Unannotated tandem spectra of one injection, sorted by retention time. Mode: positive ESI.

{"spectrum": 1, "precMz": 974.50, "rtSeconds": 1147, "msms": [[546.3534,46.7],[562.3359,100.0],[563.3337,44.5],[952.5748,27.1],[956.6350,34.3],[960.5615,22.1],[963.5612,33.2],[965.5681,43.3],[966.5424,22.2],[968.5921,37.1]]}

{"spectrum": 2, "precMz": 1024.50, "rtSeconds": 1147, "msms": [[524.3702,20.4],[546.3557,38.9],[547.3579,16.3],[562.3241,100.0],[563.3331,28.7],[564.3312,16.6],[1001.6252,18.1],[1004.5201,17.5],[1009.5261,18.3],[1012.6404,16.1]]}

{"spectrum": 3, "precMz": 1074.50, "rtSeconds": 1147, "msms": [[562.3260,100.0],[563.3340,30.4],[564.3275,28.1],[1051.6140,31.3],[1052.6095,39.3],[1053.5327,33.3],[1055.5491,23.2],[1057.5958,31.3],[1064.6064,43.4],[1070.7041,21.3]]}

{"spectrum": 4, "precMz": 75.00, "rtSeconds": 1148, "msms": [[52.9998,9.7],[53.0392,5.9],[55.0524,7.8],[59.0482,100.0],[60.0472,14.4],[61.0269,8.8],[65.0368,6.2],[69.0443,24.4],[70.0636,10.1],[72.0806,6.8]]}

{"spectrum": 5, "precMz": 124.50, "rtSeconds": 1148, "msms": [[58.0653,51.0],[59.0495,32.2],[59.0728,21.9],[73.0628,27.3],[77.0368,21.6],[93.0575,17.1],[114.0879,18.2],[118.0856,100.0],[121.0292,26.2],[122.0945,26.2]]}

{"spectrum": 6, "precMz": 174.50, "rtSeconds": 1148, "msms": [[73.0638,19.5],[77.0370,15.3],[130.0669,17.0],[133.0630,15.3],[135.0427,29.3],[149.0217,68.2],[158.0961,21.7],[158.1513,100.0],[163.0385,18.2],[163.1280,18.5]]}

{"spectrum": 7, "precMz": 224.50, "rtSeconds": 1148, "msms": [[91.0557,21.8],[95.0846,22.4],[145.1022,18.6],[149.0237,96.6],[159.0657,40.7],[205.1595,100.0],[206.1643,26.1],[207.1657,22.2],[217.1051,27.1],[220.1833,36.1]]}

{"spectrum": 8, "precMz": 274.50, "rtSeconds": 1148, "msms": [[57.0699,3.6],[81.0698,2.9],[95.0869,2.7],[121.0282,4.2],[149.0236,100.0],[150.0264,12.9],[201.0445,3.1],[205.0883,6.2],[256.3006,9.6],[270.2805,3.2]]}

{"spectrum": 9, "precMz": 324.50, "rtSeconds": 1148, "msms": [[91.0543,42.7],[147.0806,42.0],[240.2700,52.8],[279.2353,100.0],[297.2470,25.4],[301.1454,24.5],[304.3027,56.9],[312.3355,23.6],[317.1163,28.2],[319.2247,77.2]]}

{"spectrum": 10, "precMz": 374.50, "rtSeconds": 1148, "msms": [[149.0229,100.0],[163.0766,46.6],[221.1560,39.7],[299.1603,50.2],[349.2918,40.6],[353.2397,38.3],[355.2867,49.7],[365.2773,34.4],[367.2316,32.9],[371.1115,37.2]]}

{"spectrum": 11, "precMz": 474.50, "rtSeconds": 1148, "msms": [[341.0212,68.3],[429.0878,62.0],[445.1206,87.5],[445.3301,68.8],[447.3482,72.2],[457.2324,71.0],[459.3088,79.2],[461.3120,60.8],[463.3424,100.0],[465.3437,58.3]]}

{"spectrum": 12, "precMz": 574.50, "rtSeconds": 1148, "msms": [[162.9548,8.7],[503.2514,32.0],[504.2570,6.4],[559.4708,7.4],[561.3134,7.9],[561.4884,5.4],[562.3237,100.0],[563.3290,39.6],[564.3216,18.4],[565.3328,11.9]]}

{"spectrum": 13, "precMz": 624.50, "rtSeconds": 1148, "msms": [[355.0709,56.9],[562.3267,33.8],[610.1823,100.0],[611.1859,66.0],[612.1815,58.5],[613.1989,24.8],[615.4365,44.4],[616.1758,62.1],[617.4550,25.1],[619.3812,37.4]]}

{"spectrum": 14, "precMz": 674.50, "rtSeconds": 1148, "msms": [[165.0924,87.6],[443.3542,80.6],[461.3652,74.2],[653.4315,36.6],[654.4255,100.0],[655.4133,39.4],[658.4700,33.6],[659.3784,46.3],[663.4111,36.4],[664.4695,39.1]]}

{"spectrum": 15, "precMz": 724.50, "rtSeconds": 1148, "msms": [[184.0729,42.4],[562.3246,72.1],[701.3973,47.6],[702.4968,100.0],[703.5081,57.7],[705.4388,36.2],[710.4562,57.0],[713.3049,55.3],[717.5593,45.9],[718.5335,51.4]]}

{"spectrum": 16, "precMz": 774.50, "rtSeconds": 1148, "msms": [[562.3295,100.0],[753.4332,77.4],[758.2185,65.6],[759.2229,78.9],[760.2354,63.5],[760.5729,37.8],[761.6200,41.2],[767.4796,53.6],[768.4817,51.5],[769.4780,37.8]]}

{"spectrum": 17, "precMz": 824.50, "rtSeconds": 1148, "msms": [[546.3557,52.0],[562.3255,100.0],[800.4980,53.5],[807.4638,43.0],[808.4391,37.7],[809.2128,45.5],[811.4743,33.6],[812.5463,37.8],[816.6450,35.0],[817.5779,40.7]]}

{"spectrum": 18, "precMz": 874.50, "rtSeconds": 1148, "msms": [[546.3560,57.7],[562.3222,100.0],[616.1776,30.0],[853.5728,32.8],[854.5646,65.8],[859.4003,29.1],[860.5378,41.9],[861.5367,29.2],[865.4677,45.7],[869.5501,61.3]]}

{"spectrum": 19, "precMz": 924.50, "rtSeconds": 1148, "msms": [[546.3560,21.7],[562.3245,100.0],[563.3356,19.3],[694.3681,17.8],[868.2550,17.2],[886.2016,22.8],[904.4913,18.9],[911.4101,17.0],[917.4468,17.1],[922.0035,24.7]]}

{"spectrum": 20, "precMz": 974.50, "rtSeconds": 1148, "msms": [[546.3519,43.0],[562.3269,100.0],[563.3353,29.0],[956.1525,33.2],[957.4520,38.3],[959.1001,29.8],[960.1732,27.8],[960.5439,34.3],[962.5554,26.8],[964.5079,27.8]]}

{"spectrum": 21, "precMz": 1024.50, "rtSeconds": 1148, "msms": [[546.3509,22.1],[562.3286,96.5],[563.3270,37.2],[1005.4767,24.9],[1006.9902,20.9],[1007.5720,100.0],[1008.5497,20.8],[1008.6862,29.1],[1010.9279,22.9],[1020.6899,38.7]]}

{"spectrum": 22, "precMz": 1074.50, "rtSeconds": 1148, "msms": [[546.3508,37.9],[562.3212,100.0],[563.3195,31.4],[564.3095,34.5],[1051.5972,55.8],[1052.5968,47.2],[1054.6658,32.2],[1059.5831,29.1],[1067.6790,22.7],[1070.5851,30.0]]}

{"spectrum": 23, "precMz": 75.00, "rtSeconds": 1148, "msms": [[52.0276,6.8],[53.0027,13.5],[53.0382,5.7],[58.0640,4.7],[59.0499,100.0],[60.0456,6.4],[61.0288,13.5],[69.0447,17.7],[70.0674,7.6],[72.0805,7.0]]}

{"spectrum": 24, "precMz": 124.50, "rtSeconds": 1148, "msms": [[58.0659,62.8],[59.0496,47.2],[59.0739,19.4],[65.0397,23.0],[73.0656,23.7],[79.0547,16.4],[118.0879,100.0],[119.0906,19.1],[121.0299,28.1],[122.0958,29.0]]}

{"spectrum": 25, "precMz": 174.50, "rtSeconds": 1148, "msms": [[73.0658,33.6],[91.0561,16.6],[102.0935,16.0],[135.0456,30.1],[135.1035,22.3],[149.0241,55.2],[157.0882,17.9],[158.0975,29.2],[158.1545,100.0],[163.0420,19.4]]}

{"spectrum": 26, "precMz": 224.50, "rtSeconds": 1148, "msms": [[145.1021,17.7],[149.0240,69.6],[159.0650,15.0],[205.1595,100.0],[206.1644,20.4],[207.1720,17.6],[217.1080,19.9],[219.1760,17.5],[220.1839,35.2],[222.1147,17.1]]}

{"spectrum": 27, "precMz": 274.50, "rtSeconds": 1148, "msms": [[57.0691,4.7],[81.0685,2.8],[95.0834,2.7],[121.0274,3.5],[133.1019,2.8],[149.0232,100.0],[150.0262,12.8],[205.0831,6.2],[256.2994,8.3],[270.2815,3.7]]}

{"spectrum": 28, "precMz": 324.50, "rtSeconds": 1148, "msms": [[91.0533,15.5],[147.0787,32.3],[163.0725,15.8],[240.2716,30.0],[279.2307,100.0],[280.2340,16.5],[304.2966,62.5],[317.1125,16.8],[319.2220,72.2],[320.2257,18.4]]}

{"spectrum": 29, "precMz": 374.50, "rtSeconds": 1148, "msms": [[149.0242,100.0],[163.0765,66.1],[185.0804,27.6],[221.1554,58.6],[299.1603,31.3],[331.2684,44.4],[347.2631,28.1],[349.2782,33.7],[355.0749,43.9],[355.2892,45.8]]}

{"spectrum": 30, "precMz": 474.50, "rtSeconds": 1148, "msms": [[341.0141,44.1],[429.3321,45.8],[445.1175,100.0],[445.3315,63.4],[446.1183,44.3],[447.3453,62.6],[457.2355,87.8],[459.3031,60.9],[461.3235,76.4],[463.3419,52.8]]}

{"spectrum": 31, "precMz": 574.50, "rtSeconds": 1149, "msms": [[503.2538,20.8],[504.2518,5.6],[559.4767,5.0],[561.3179,8.5],[562.3256,100.0],[563.3318,43.3],[564.3253,21.3],[565.3313,12.2],[569.4273,5.5],[571.3334,5.8]]}

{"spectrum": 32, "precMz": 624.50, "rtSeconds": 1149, "msms": [[355.0717,64.5],[356.0685,25.6],[562.3222,40.8],[609.3853,23.9],[610.1851,100.0],[611.1885,57.5],[612.1850,50.0],[615.4404,34.9],[616.1718,57.3],[619.3844,24.8]]}

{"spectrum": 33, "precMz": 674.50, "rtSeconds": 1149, "msms": [[165.0892,52.7],[443.3454,65.8],[461.3581,64.2],[462.3596,22.3],[562.3215,20.5],[654.4263,100.0],[655.4204,29.6],[658.4625,21.9],[659.3764,22.3],[661.3991,21.6]]}

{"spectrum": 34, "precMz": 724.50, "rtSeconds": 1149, "msms": [[184.0758,50.6],[227.2007,35.3],[562.3319,65.1],[702.5063,100.0],[708.4957,41.4],[709.4622,76.4],[711.4353,65.6],[713.3018,50.3],[718.5507,35.1],[719.3829,40.5]]}

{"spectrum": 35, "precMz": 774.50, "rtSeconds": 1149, "msms": [[184.0711,58.3],[562.3242,92.5],[756.5049,71.7],[758.2201,100.0],[759.2151,82.2],[763.4326,61.5],[767.4553,66.0],[767.5398,67.6],[768.4703,60.4],[769.4664,72.4]]}

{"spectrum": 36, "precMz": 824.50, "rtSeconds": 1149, "msms": [[562.3237,100.0],[800.5557,81.4],[802.4428,58.3],[804.5645,47.5],[805.5243,48.8],[806.5778,47.4],[807.4838,52.4],[816.5602,57.7],[818.5605,67.5],[819.4750,64.1]]}

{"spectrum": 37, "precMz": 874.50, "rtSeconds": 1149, "msms": [[503.2509,29.1],[546.3582,47.7],[562.3276,100.0],[563.3444,30.8],[602.4677,40.9],[854.5284,35.0],[856.5670,33.9],[862.5065,44.6],[869.5552,51.8],[870.5547,53.2]]}

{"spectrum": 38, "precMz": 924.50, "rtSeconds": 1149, "msms": [[562.3275,100.0],[563.3368,54.4],[564.3347,32.3],[824.2747,31.1],[900.5885,36.1],[907.2746,37.3],[912.5710,34.9],[913.4830,30.5],[919.5249,38.6],[922.5796,56.7]]}

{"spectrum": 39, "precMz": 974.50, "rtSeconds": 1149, "msms": [[546.3488,53.1],[562.3256,100.0],[563.3257,23.8],[900.2021,19.6],[952.5959,27.0],[954.1166,21.1],[963.5934,33.0],[965.1855,26.2],[966.5790,31.1],[971.5638,60.4]]}

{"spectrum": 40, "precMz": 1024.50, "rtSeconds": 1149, "msms": [[546.3561,34.4],[562.3209,100.0],[563.3260,21.3],[940.1657,19.3],[942.1474,27.6],[1007.5828,47.7],[1008.6104,47.4],[1009.5862,40.0],[1011.5237,20.0],[1012.6082,32.4]]}

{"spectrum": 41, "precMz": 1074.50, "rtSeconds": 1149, "msms": [[562.3290,100.0],[563.3318,26.4],[1051.6055,23.2],[1052.5547,33.6],[1052.6158,44.2],[1053.6112,30.1],[1055.6848,28.0],[1062.5492,28.0],[1063.5826,35.1],[1072.5675,43.3]]}

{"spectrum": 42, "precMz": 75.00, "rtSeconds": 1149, "msms": [[53.0011,7.5],[53.0384,6.6],[58.0250,5.4],[58.0652,5.6],[59.0502,100.0],[60.0488,8.6],[61.0379,9.0],[69.0445,20.6],[70.0669,9.9],[73.0649,5.4]]}

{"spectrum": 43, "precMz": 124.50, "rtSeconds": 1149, "msms": [[58.0653,68.9],[59.0499,38.0],[59.0729,25.7],[65.0387,34.1],[73.0652,22.7],[77.0393,15.8],[93.0570,26.6],[118.0869,100.0],[121.0314,31.9],[122.0960,16.1]]}

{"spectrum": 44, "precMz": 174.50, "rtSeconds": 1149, "msms": [[59.0497,17.6],[73.0658,18.7],[121.0289,17.0],[135.0442,29.3],[135.1015,27.3],[149.0233,63.0],[158.0935,21.4],[158.1536,100.0],[162.1109,20.5],[170.0982,17.4]]}

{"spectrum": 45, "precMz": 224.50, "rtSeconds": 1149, "msms": [[57.0703,14.5],[145.1012,17.5],[149.0247,93.3],[159.0671,20.6],[177.1298,14.5],[205.1587,100.0],[206.1629,15.1],[207.1708,17.3],[219.1743,15.1],[220.1823,34.4]]}

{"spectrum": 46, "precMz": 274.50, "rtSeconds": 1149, "msms": [[57.0693,4.9],[81.0691,2.8],[95.0847,3.1],[121.0265,3.9],[133.1010,3.1],[149.0222,100.0],[150.0246,14.5],[205.0871,7.3],[256.3001,7.3],[270.2835,5.1]]}

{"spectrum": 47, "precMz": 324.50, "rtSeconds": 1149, "msms": [[91.0525,27.2],[112.8948,19.0],[147.0803,36.3],[240.2683,45.1],[279.2316,80.5],[280.2322,20.2],[301.1394,25.6],[304.2977,66.3],[317.1149,36.1],[319.2242,100.0]]}

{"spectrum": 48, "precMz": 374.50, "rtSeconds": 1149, "msms": [[149.0233,100.0],[163.0754,58.9],[185.0815,55.5],[221.1523,46.2],[259.1532,37.0],[299.1624,35.6],[349.2797,33.6],[355.0735,40.3],[355.2807,70.4],[356.3902,55.7]]}

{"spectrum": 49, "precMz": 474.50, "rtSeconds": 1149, "msms": [[341.0164,76.5],[429.0892,52.5],[445.1217,87.6],[445.3290,47.3],[447.3485,47.0],[455.2260,49.7],[457.2351,100.0],[459.3084,49.4],[463.3420,85.1],[471.3146,47.5]]}

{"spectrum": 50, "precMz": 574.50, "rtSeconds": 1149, "msms": [[162.9549,6.7],[503.2549,28.1],[504.2572,7.5],[561.3198,6.1],[561.4927,5.9],[562.3273,100.0],[563.3341,42.4],[564.3322,21.3],[565.3344,12.9],[571.3422,6.5]]}

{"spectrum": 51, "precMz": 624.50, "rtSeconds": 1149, "msms": [[355.0714,82.4],[562.3278,45.1],[610.1880,100.0],[611.1836,83.4],[612.1788,51.7],[613.1964,31.6],[615.4419,42.3],[616.1809,57.4],[617.4468,34.8],[619.3837,35.4]]}

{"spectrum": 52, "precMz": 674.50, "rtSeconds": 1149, "msms": [[165.0909,86.7],[443.3489,77.5],[461.3613,92.6],[616.1798,36.5],[654.4266,100.0],[655.4187,66.8],[658.4717,39.5],[659.3818,66.5],[661.4029,34.7],[664.4485,35.4]]}

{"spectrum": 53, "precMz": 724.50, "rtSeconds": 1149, "msms": [[184.0740,66.2],[227.2003,45.0],[562.3196,67.7],[702.4913,100.0],[703.4967,37.2],[708.4760,60.6],[709.4588,35.5],[713.2961,52.5],[717.3453,49.7],[718.5297,49.6]]}

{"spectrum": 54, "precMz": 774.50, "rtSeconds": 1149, "msms": [[184.0724,48.7],[562.3318,78.6],[755.5030,52.8],[755.5497,49.5],[758.2243,100.0],[760.2207,95.9],[763.4696,47.1],[766.5195,72.5],[767.4576,60.7],[768.4524,59.1]]}

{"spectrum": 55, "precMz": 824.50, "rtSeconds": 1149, "msms": [[546.3530,66.6],[562.3186,100.0],[634.5428,46.1],[809.4426,59.5],[810.5723,42.0],[811.5107,69.7],[812.5668,53.6],[816.4991,46.3],[820.5977,58.3],[824.5063,47.9]]}

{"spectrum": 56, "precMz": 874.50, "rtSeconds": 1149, "msms": [[546.3472,36.2],[562.3265,100.0],[850.6008,54.2],[854.5724,46.4],[855.4767,36.0],[856.5617,50.9],[857.5272,34.0],[861.6763,38.6],[869.5512,60.6],[870.5575,43.4]]}

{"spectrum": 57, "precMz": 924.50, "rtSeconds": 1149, "msms": [[546.3523,25.6],[562.3346,100.0],[563.3276,37.3],[690.3892,26.1],[692.3654,26.1],[812.3053,25.1],[911.4890,26.9],[920.5519,28.6],[922.0030,30.1],[922.5406,27.0]]}

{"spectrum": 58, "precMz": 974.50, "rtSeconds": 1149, "msms": [[546.3485,50.2],[562.3231,100.0],[941.5818,22.7],[951.4952,21.7],[951.6182,21.6],[952.5938,24.6],[954.6308,31.7],[958.1700,32.8],[963.5610,25.9],[964.5707,27.8]]}

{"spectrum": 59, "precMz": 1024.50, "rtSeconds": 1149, "msms": [[546.3536,28.7],[562.3187,100.0],[563.3265,30.3],[1005.4399,31.5],[1007.5749,38.2],[1008.5774,27.0],[1008.6500,33.4],[1009.5967,29.4],[1011.4767,20.5],[1012.5381,30.9]]}

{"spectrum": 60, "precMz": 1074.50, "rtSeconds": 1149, "msms": [[546.3497,32.6],[562.3243,100.0],[1051.6141,47.5],[1051.8938,51.9],[1052.6332,39.3],[1053.5820,37.9],[1057.6133,28.5],[1060.6213,33.3],[1061.6416,36.9],[1071.6116,35.7]]}

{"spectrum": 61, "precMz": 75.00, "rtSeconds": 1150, "msms": [[53.0016,20.0],[53.0391,6.8],[56.0495,5.3],[59.0488,100.0],[60.0475,14.8],[61.0284,12.5],[69.0438,12.5],[70.0676,13.7],[72.0777,4.9],[73.0657,9.1]]}

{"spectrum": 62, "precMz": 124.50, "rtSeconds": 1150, "msms": [[58.0659,65.3],[59.0500,55.6],[59.0736,17.7],[65.0395,32.2],[73.0656,29.5],[77.0403,19.6],[108.0821,15.8],[118.0862,100.0],[121.0299,39.3],[122.0960,19.5]]}

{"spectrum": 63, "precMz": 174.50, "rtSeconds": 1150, "msms": [[73.0635,25.2],[93.0671,16.7],[105.0659,15.9],[135.0423,37.0],[135.1012,23.0],[149.0227,50.4],[157.0846,15.9],[158.1008,24.7],[158.1521,100.0],[162.1076,19.8]]}

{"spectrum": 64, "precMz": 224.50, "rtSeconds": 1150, "msms": [[133.0992,17.8],[141.0000,17.8],[149.0239,92.7],[150.0270,17.0],[159.0672,27.1],[205.1602,100.0],[206.1620,30.1],[217.1085,18.6],[219.1740,33.9],[220.1827,41.1]]}

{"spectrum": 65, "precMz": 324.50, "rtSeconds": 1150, "msms": [[91.0546,28.0],[112.8949,19.9],[147.0809,33.5],[240.2692,24.8],[279.2331,100.0],[301.1399,26.7],[304.2999,42.6],[313.2491,19.6],[317.1176,60.4],[319.2246,71.6]]}

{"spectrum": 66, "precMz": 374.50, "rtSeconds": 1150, "msms": [[129.0179,54.3],[149.0227,94.4],[163.0750,65.6],[185.0806,100.0],[259.1510,67.7],[331.2615,57.7],[355.0663,40.5],[355.2866,44.9],[356.3864,62.8],[365.2689,62.9]]}

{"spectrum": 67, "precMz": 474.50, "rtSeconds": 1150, "msms": [[341.0161,76.6],[405.3385,50.5],[419.3138,39.3],[429.0871,45.8],[429.3308,39.7],[445.1188,84.8],[445.3280,50.0],[447.3435,100.0],[457.2379,75.9],[463.3353,90.3]]}

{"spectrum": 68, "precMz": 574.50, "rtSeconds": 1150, "msms": [[162.9552,5.9],[503.2540,23.7],[504.2484,10.0],[550.6247,7.3],[559.4658,7.8],[561.3099,6.5],[562.3253,100.0],[563.3293,43.0],[564.3281,21.1],[565.3351,10.1]]}

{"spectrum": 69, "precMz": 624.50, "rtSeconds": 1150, "msms": [[355.0698,82.7],[356.0695,32.6],[562.3223,28.1],[610.1846,100.0],[611.1815,71.3],[612.1849,41.4],[613.1901,49.4],[615.4408,29.2],[616.1717,56.6],[619.4049,33.6]]}

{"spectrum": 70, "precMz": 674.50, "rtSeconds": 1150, "msms": [[165.0903,80.0],[429.0872,35.5],[443.3448,75.2],[461.3593,85.1],[653.4258,31.3],[654.4199,100.0],[655.4239,44.4],[656.4099,32.5],[658.4746,31.2],[665.3817,31.2]]}

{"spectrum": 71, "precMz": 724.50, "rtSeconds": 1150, "msms": [[562.3226,100.0],[702.5131,76.5],[703.4887,73.5],[704.4886,64.4],[705.4139,81.0],[706.4434,82.0],[708.4720,81.2],[710.4626,63.6],[712.4075,66.8],[722.4898,74.4]]}

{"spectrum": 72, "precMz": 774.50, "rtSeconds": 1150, "msms": [[562.3199,47.4],[751.3680,48.0],[752.5360,45.9],[753.4902,48.5],[757.4157,47.1],[758.2231,100.0],[759.2234,65.4],[760.2186,83.1],[762.4111,60.0],[767.4697,65.6]]}

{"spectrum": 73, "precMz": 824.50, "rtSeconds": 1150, "msms": [[562.3281,100.0],[801.5873,54.5],[806.4725,82.4],[807.4553,59.7],[808.4803,78.0],[811.4814,88.2],[812.5375,68.1],[816.5646,85.4],[816.7292,58.7],[818.5283,65.4]]}

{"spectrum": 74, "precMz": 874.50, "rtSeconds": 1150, "msms": [[562.3279,81.2],[851.5494,29.6],[852.5237,100.0],[855.5303,37.9],[857.3232,27.6],[863.5266,23.0],[868.6367,28.8],[869.5599,53.3],[870.5693,44.0],[872.4976,29.9]]}

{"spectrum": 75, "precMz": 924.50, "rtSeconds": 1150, "msms": [[546.3477,24.7],[562.3252,100.0],[563.2076,23.3],[676.4067,25.4],[694.3718,23.6],[810.2938,30.7],[852.3146,23.8],[911.3936,22.1],[919.5511,28.8],[921.9995,24.0]]}

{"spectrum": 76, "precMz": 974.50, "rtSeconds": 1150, "msms": [[503.2429,34.5],[546.3477,47.3],[562.3217,100.0],[563.3297,36.6],[962.0740,43.1],[963.5537,44.8],[964.1378,61.1],[964.5607,49.3],[967.5816,29.8],[970.6370,29.8]]}

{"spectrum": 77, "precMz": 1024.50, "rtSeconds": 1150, "msms": [[546.3524,27.8],[562.3278,100.0],[563.3268,32.3],[1003.5654,25.6],[1007.5836,57.4],[1008.5942,45.9],[1009.5963,29.7],[1012.5615,24.3],[1017.6422,23.0],[1022.5589,23.1]]}

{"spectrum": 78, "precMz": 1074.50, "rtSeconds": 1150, "msms": [[562.3322,100.0],[1051.6078,60.8],[1051.6740,26.3],[1052.6124,45.0],[1053.5726,25.1],[1053.6644,29.1],[1054.2854,26.2],[1057.7030,28.9],[1070.8160,50.2],[1072.6610,26.5]]}

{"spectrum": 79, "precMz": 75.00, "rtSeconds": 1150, "msms": [[53.0022,12.5],[53.0399,6.7],[59.0497,100.0],[60.0471,8.6],[60.0815,7.1],[61.0282,9.1],[69.0462,13.1],[70.0650,9.0],[72.0811,6.0],[73.0655,5.7]]}

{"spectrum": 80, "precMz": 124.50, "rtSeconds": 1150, "msms": [[58.0654,49.0],[59.0498,40.9],[59.0710,17.5],[65.0395,35.0],[72.0817,15.6],[73.0652,22.4],[77.0377,15.9],[91.0555,17.4],[118.0867,100.0],[121.0302,20.2]]}

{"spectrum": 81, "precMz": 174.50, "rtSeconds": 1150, "msms": [[65.0373,32.9],[73.0646,42.5],[79.0521,31.9],[105.0695,30.6],[135.0428,49.4],[135.0993,39.1],[149.0222,86.6],[158.1536,100.0],[163.1197,38.0],[170.0970,30.1]]}

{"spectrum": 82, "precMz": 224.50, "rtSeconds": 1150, "msms": [[149.0224,100.0],[159.0651,20.3],[165.0532,14.0],[173.0785,16.0],[205.1557,60.4],[206.1635,15.8],[207.1597,13.4],[217.1049,13.4],[219.1725,12.9],[220.1810,24.2]]}

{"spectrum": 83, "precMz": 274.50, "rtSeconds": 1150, "msms": [[57.0698,3.9],[121.0307,4.2],[149.0234,100.0],[150.0269,13.4],[151.0263,2.1],[205.0853,5.8],[256.2982,4.8],[270.2815,2.1]]}

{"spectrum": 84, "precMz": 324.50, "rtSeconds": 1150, "msms": [[91.0540,26.7],[147.0809,33.9],[240.2701,24.0],[279.2346,72.0],[297.2456,23.4],[301.1448,31.5],[304.3008,48.7],[313.2437,23.6],[317.1142,100.0],[319.2241,61.7]]}

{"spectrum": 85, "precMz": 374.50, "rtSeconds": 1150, "msms": [[129.0172,70.8],[149.0227,68.9],[163.0731,35.5],[185.0809,100.0],[259.1547,57.7],[331.2645,25.5],[355.2831,25.0],[356.3871,36.5],[361.2244,48.5],[365.2688,22.5]]}

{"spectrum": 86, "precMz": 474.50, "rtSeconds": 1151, "msms": [[341.0178,100.0],[429.0852,49.9],[429.3354,60.3],[445.1205,78.5],[445.3301,52.4],[446.1188,52.7],[457.2309,53.9],[461.3176,56.3],[463.3339,96.3],[465.3440,59.6]]}

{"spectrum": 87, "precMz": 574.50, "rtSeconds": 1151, "msms": [[403.1468,8.3],[503.2536,25.3],[504.2555,6.6],[559.4728,11.9],[561.3217,7.3],[562.3276,100.0],[563.3334,45.1],[564.3287,20.6],[565.3423,13.3],[571.3388,6.4]]}

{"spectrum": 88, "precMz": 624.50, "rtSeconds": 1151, "msms": [[355.0680,59.8],[562.3217,49.6],[603.3887,22.4],[610.1821,100.0],[611.1857,64.0],[612.1786,49.4],[613.2006,44.7],[614.1888,28.5],[615.4351,31.8],[616.1752,41.0]]}

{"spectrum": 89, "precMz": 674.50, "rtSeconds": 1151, "msms": [[165.0910,63.6],[429.0903,26.5],[443.3508,62.8],[461.3609,83.2],[462.3615,28.7],[654.4164,100.0],[655.4238,43.8],[658.4786,36.1],[659.3744,36.8],[666.4299,30.1]]}

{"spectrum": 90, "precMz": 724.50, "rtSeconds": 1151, "msms": [[184.0738,83.2],[562.3257,64.0],[702.4950,83.5],[703.4210,57.0],[708.4804,74.4],[710.4507,61.2],[713.3416,100.0],[717.5493,81.6],[718.5476,53.6],[719.4439,70.9]]}

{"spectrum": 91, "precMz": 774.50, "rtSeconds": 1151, "msms": [[562.3314,59.0],[563.3262,44.8],[752.4918,100.0],[753.4956,39.1],[758.2256,85.1],[759.2349,67.2],[759.3669,48.2],[760.2183,49.5],[763.4221,45.5],[764.4894,57.0]]}

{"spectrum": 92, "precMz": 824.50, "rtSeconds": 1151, "msms": [[546.3486,35.1],[562.3235,100.0],[807.3770,33.0],[810.5656,58.4],[812.5223,42.8],[813.5291,33.4],[815.5898,43.0],[817.5750,43.3],[819.4861,50.2],[820.5909,38.3]]}

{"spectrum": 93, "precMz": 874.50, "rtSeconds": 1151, "msms": [[562.3250,100.0],[854.4961,36.6],[854.5537,41.0],[855.5903,55.5],[857.4915,38.0],[859.2862,39.7],[859.6023,36.6],[863.4927,36.8],[869.5500,87.3],[870.5356,48.7]]}

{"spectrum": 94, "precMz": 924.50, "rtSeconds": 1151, "msms": [[546.3494,42.1],[562.3131,100.0],[563.3289,52.1],[903.5215,39.5],[903.6101,40.6],[906.2603,52.5],[909.2665,45.4],[919.5354,85.5],[920.5598,53.1],[922.0085,37.0]]}

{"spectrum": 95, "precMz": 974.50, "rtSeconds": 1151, "msms": [[546.3552,23.7],[562.3245,100.0],[902.2115,22.9],[950.7386,33.3],[953.5396,45.9],[963.5795,56.3],[964.5986,31.6],[966.4509,22.7],[966.5846,38.3],[971.5875,41.8]]}

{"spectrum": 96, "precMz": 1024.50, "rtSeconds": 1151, "msms": [[546.3459,26.7],[562.3251,100.0],[563.3347,35.6],[1002.5953,26.1],[1006.0772,27.1],[1007.5769,56.6],[1008.6104,56.8],[1009.6045,53.4],[1011.5339,24.9],[1014.6863,34.2]]}

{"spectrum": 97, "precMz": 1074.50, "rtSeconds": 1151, "msms": [[562.3245,100.0],[1051.6222,91.3],[1052.6013,52.1],[1061.4338,41.3],[1061.6708,34.6],[1062.6226,34.6],[1063.5520,56.3],[1068.6417,37.2],[1071.2505,43.5],[1071.5889,39.1]]}

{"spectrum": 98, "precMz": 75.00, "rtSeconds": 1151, "msms": [[53.0016,13.8],[53.0375,4.6],[55.0541,5.2],[59.0487,100.0],[60.0468,11.6],[60.0788,9.1],[61.0347,18.8],[69.0446,18.0],[70.0647,7.1],[72.0785,6.0]]}

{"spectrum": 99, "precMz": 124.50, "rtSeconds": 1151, "msms": [[58.0643,57.7],[59.0477,41.2],[59.0714,29.3],[65.0376,55.9],[72.0813,17.4],[73.0652,46.4],[77.0377,14.6],[118.0848,100.0],[121.0264,56.3],[122.0954,21.8]]}

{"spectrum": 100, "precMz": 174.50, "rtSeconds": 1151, "msms": [[73.0640,17.6],[91.0535,18.4],[102.0885,16.5],[135.0445,27.1],[149.0229,81.4],[150.0286,16.5],[158.1543,100.0],[162.1133,17.1],[163.0402,19.6],[163.1265,17.9]]}

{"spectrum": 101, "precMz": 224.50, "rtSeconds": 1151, "msms": [[129.0643,12.5],[149.0228,100.0],[150.0271,15.2],[159.0646,21.7],[165.0568,16.2],[177.0544,16.8],[205.1567,43.8],[217.1063,15.0],[220.1846,24.4],[222.1107,12.5]]}

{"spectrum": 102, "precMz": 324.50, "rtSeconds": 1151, "msms": [[147.0808,32.9],[240.2678,37.0],[279.2322,87.4],[297.2408,27.5],[301.1407,100.0],[302.1393,24.5],[304.3006,46.6],[317.1145,89.5],[318.1155,24.7],[319.2237,63.7]]}

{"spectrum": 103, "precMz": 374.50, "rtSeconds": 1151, "msms": [[129.0177,56.8],[149.0226,45.8],[163.0729,19.7],[185.0808,100.0],[259.1541,48.1],[331.2673,19.8],[349.2723,31.7],[356.3856,41.9],[361.2253,31.4],[365.2671,19.0]]}

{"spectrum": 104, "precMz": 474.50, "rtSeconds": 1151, "msms": [[341.0183,85.7],[429.0873,42.4],[429.3310,47.2],[445.1186,84.5],[445.3316,56.9],[447.3423,72.1],[457.2349,54.2],[459.3080,49.7],[463.3349,100.0],[464.3437,47.5]]}

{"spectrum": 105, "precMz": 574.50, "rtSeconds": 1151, "msms": [[317.1157,9.2],[403.1423,9.1],[503.2492,27.6],[504.2569,7.0],[550.6293,6.9],[562.3268,100.0],[563.3301,45.6],[564.3241,23.2],[565.3428,12.8],[571.3471,7.7]]}

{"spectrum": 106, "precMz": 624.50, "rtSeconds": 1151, "msms": [[355.0678,67.5],[607.3743,38.7],[610.1844,100.0],[611.1815,80.2],[612.1790,67.8],[613.2009,76.2],[614.4387,44.1],[615.4311,43.8],[616.1729,60.5],[619.4036,38.5]]}

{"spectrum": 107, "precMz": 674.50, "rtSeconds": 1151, "msms": [[165.0926,63.0],[443.3528,50.6],[461.3587,71.9],[653.4324,27.4],[654.4210,100.0],[655.4340,37.5],[658.4763,45.6],[659.3812,39.3],[660.3562,31.3],[661.4185,27.1]]}

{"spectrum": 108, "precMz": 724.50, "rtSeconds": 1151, "msms": [[184.0724,89.5],[562.3209,75.9],[701.3852,59.9],[708.5150,62.9],[709.4583,100.0],[715.3109,63.4],[717.3807,57.5],[717.5715,60.5],[718.5282,54.6],[722.4848,68.2]]}

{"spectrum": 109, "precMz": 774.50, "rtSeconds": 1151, "msms": [[399.1769,100.0],[753.5134,51.5],[758.2264,57.1],[759.2323,94.2],[759.5526,46.5],[760.2343,82.4],[763.4163,72.9],[764.5291,38.6],[766.5397,37.3],[768.4818,53.4]]}

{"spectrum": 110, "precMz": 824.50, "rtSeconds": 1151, "msms": [[562.3288,91.2],[563.3261,65.2],[800.5182,61.6],[801.4113,56.1],[807.5126,54.3],[809.5162,93.8],[810.5535,100.0],[811.4716,46.8],[816.5867,68.4],[822.5148,53.0]]}

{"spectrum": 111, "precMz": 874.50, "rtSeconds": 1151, "msms": [[562.3269,96.5],[563.3300,52.6],[851.5939,55.3],[854.5551,60.8],[858.5257,61.1],[864.4714,50.5],[868.4658,49.0],[869.5540,100.0],[870.5706,97.8],[872.5403,79.9]]}

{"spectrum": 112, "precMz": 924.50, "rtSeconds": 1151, "msms": [[562.3285,100.0],[563.3326,34.5],[660.4396,37.4],[906.2635,38.4],[908.2449,43.7],[913.5170,35.9],[913.5815,34.6],[919.5261,69.4],[921.5311,44.2],[921.9934,37.5]]}

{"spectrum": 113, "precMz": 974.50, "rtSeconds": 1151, "msms": [[562.3291,69.8],[678.3979,22.2],[754.3463,20.3],[952.7053,22.7],[956.5057,26.3],[962.9019,22.1],[963.5660,100.0],[964.1419,23.8],[964.5869,51.5],[965.5441,20.4]]}

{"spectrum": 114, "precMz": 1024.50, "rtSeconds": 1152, "msms": [[546.3558,40.8],[562.3171,100.0],[1004.5782,30.3],[1007.5827,82.6],[1008.5760,38.9],[1009.6356,61.2],[1010.5013,36.5],[1011.6448,37.9],[1016.4467,28.3],[1018.4030,30.9]]}

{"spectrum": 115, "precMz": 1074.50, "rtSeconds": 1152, "msms": [[562.3301,100.0],[946.1721,40.9],[958.1779,23.6],[1051.0754,38.8],[1051.6276,65.3],[1052.6156,28.7],[1054.5996,27.5],[1056.8549,33.9],[1068.5087,33.9],[1069.5924,34.2]]}

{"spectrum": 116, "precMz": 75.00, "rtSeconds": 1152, "msms": [[53.0036,23.4],[53.0367,7.6],[58.0286,6.3],[59.0498,100.0],[60.0478,10.8],[60.0814,5.4],[61.0313,12.5],[69.0454,16.5],[70.0626,11.2],[72.0805,6.6]]}

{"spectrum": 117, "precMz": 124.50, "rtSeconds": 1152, "msms": [[58.0658,65.8],[59.0486,46.6],[59.0711,17.1],[65.0383,71.0],[73.0633,35.2],[93.0341,26.5],[117.0637,16.4],[118.0855,100.0],[121.0268,60.5],[122.0983,20.6]]}

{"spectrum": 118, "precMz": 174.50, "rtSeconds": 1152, "msms": [[73.0649,22.9],[107.0806,20.6],[121.0281,24.7],[135.0444,21.2],[135.0992,27.9],[149.0226,100.0],[150.0264,22.8],[158.1540,86.6],[162.1100,28.2],[163.0395,29.1]]}

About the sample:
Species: Homo sapiens
Acquired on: TripleTOF 5600+
Material: serum
Method: SWATH positive mode
Clinical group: NASH with hepatocellular carcinoma
Project: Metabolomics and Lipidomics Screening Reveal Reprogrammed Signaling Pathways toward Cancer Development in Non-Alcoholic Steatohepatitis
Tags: NASH, HCC, Cancer, Metabolomics
